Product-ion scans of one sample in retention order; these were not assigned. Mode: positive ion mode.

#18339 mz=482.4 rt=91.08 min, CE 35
Large, 10-100%: 255.1 269.0 270.3 283.2 284.1 297.2 303.3 311.1 321.3 322.3 325.3 326.3 354.3 424.3.

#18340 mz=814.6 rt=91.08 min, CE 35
Large, 10-100%: 310.0 624.9 796.5. Small, 0-10%: 696.0 727.8 770.4 778.7.

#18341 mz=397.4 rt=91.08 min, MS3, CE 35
Large, 10-100%: 277.2 294.6 295.3. Small, 0-10%: 113.1 151.2 164.8 179.1 221.6 313.3.

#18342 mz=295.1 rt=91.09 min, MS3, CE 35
Large, 10-100%: 136.9 234.6 277.2.

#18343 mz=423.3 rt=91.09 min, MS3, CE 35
Large, 10-100%: 273.2 283.3 297.4 325.3 353.2.

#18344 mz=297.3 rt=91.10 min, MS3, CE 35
Large, 10-100%: 82.4 131.9 157.2 176.9 195.0 226.9 240.9 255.1.

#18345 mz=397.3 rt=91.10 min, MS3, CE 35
Large, 10-100%: 165.0 294.5 295.4 313.2. Small, 0-10%: 153.1 196.5 277.0.

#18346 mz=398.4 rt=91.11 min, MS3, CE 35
Large, 10-100%: 151.2 278.3 296.2 314.5.

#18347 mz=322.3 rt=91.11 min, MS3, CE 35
Large, 10-100%: 210.9 304.4. Small, 0-10%: 109.9.

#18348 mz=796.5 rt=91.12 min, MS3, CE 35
Large, 10-100%: 592.5 753.5 778.7.

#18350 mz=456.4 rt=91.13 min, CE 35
Large, 10-100%: 295.2 397.3. Small, 0-10%: 277.2.

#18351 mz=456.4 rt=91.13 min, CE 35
Large, 10-100%: 295.2 397.3 398.4. Small, 0-10%: 296.2 313.3.

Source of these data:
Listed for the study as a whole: food metagenome, blank sample
Mass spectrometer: LTQ-FT (Thermo Fisher Scientific)
This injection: organism: food metagenome; food: Pork hum
Data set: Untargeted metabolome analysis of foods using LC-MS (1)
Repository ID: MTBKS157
